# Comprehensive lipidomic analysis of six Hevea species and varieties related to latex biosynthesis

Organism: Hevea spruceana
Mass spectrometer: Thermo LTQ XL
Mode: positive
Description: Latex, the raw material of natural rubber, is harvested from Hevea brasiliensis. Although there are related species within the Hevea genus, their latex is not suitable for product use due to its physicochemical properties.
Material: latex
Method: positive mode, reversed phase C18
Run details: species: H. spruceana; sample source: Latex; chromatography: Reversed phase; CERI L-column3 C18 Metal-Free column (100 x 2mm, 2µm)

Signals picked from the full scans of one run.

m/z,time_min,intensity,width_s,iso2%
703.6,27.10,6.7e3,20,-
401.1,27.10,4.4e3,53,-
503.1,27.16,5.5e3,93,-
1048.3,27.16,3.6e3,45,-
297.1,27.23,4.0e3,57,-
549.5,27.37,5.8e3,57,-
1260.6,27.43,5.7e3,89,-
794.2,27.43,3.7e3,32,-
763.3,27.50,5.3e3,53,-
596.1,27.50,3.6e3,57,-
1019.3,27.57,4.6e3,53,-
888.8,27.64,7.0e3,28,-
327.2,27.70,5.1e3,77,-
415.3,27.70,3.7e3,61,-
813.2,27.77,6.3e3,130,-
299.1,27.77,5.6e3,137,-
916.8,27.84,7.0e3,32,-
281.1,27.84,5.7e3,81,-
401.1,27.91,6.5e3,44,-
249.1,27.97,5.5e3,85,-
532.4,27.97,4.2e3,49,-
890.8,28.04,6.0e3,36,-
349.2,28.11,4.8e3,16,-
918.8,28.18,4.6e3,24,-
327.2,28.24,6.7e3,65,-
249.1,28.38,6.2e3,65,-
793.2,28.38,6.0e3,170,-
1012.5,28.38,5.0e3,105,-
1495.2,28.45,5.5e3,20,-
892.8,28.45,5.4e3,36,-
929.2,28.51,5.4e3,69,-
369.1,28.72,6.1e3,61,-
1045.3,28.78,5.4e3,24,-
1146.6,28.85,4.7e3,73,-
923.9,28.92,6.0e3,16,-
532.4,28.92,5.5e3,64,-
519.1,28.92,5.4e3,113,-
925.3,28.98,4.4e3,73,-
809.2,28.98,4.1e3,52,-
1383.4,29.12,6.5e3,28,-
1020.3,29.12,4.7e3,52,-
951.9,29.19,6.7e3,24,-
401.1,29.19,6.5e3,52,-
225.0,29.19,4.4e3,89,-
219.2,29.25,6.8e3,137,-
793.2,29.32,6.3e3,52,-
249.1,29.32,6.0e3,100,-
926.3,29.39,6.1e3,93,-
1002.3,29.39,4.9e3,32,-
1019.3,29.45,6.9e3,69,-
824.8,29.45,4.6e3,24,-
203.1,29.45,3.4e3,77,-
793.2,29.52,4.1e3,36,-
349.2,29.65,6.8e3,174,-
790.3,29.65,5.1e3,117,-
503.1,29.72,5.9e3,84,-
327.2,29.86,5.1e3,48,-
1247.1,30.06,5.1e3,28,-
926.3,30.06,4.7e3,61,-
219.2,30.19,5.5e3,69,-
1048.3,30.19,4.9e3,24,-
532.4,30.19,4.5e3,60,-
850.8,30.19,4.4e3,32,-
925.3,30.19,4.3e3,49,-
899.3,30.19,3.5e3,28,-
221.1,30.33,4.0e3,37,-
519.1,30.33,3.8e3,36,-
1521.9,30.33,3.0e3,20,-
503.1,30.40,5.8e3,75,-
429.1,30.47,6.8e3,28,-
209.1,30.47,5.3e3,32,-
793.2,30.47,4.6e3,64,-
1031.5,30.47,4.4e3,46,-
596.2,30.47,3.3e3,57,-
639.2,30.60,4.3e3,68,-
341.1,30.67,6.8e3,16,-
975.3,30.67,5.9e3,19,-
359.0,30.74,6.6e3,45,-
905.2,30.74,5.6e3,31,-
401.1,30.74,5.6e3,67,-
281.1,30.74,4.3e3,34,-
519.2,30.80,6.5e3,23,-
790.4,30.80,5.4e3,51,-
415.1,30.80,3.8e3,52,-
225.1,30.80,3.5e3,31,-
813.2,30.92,6.4e3,28,-
429.1,31.02,6.7e3,34,-
379.0,31.02,3.1e3,16,-
573.9,31.06,6.8e3,14,-
219.2,31.06,4.8e3,39,-
481.9,31.07,6.4e3,22,-
359.8,31.07,3.0e3,30,-
449.8,31.07,2.8e3,10,-
767.3,31.11,5.4e3,52,-
281.1,31.11,2.9e3,5,-
906.2,31.11,2.7e3,8,-
1106.7,31.13,4.2e3,14,-
341.1,31.18,6.6e3,27,-
466.8,31.18,5.8e3,22,-
209.1,31.18,3.8e3,14,-
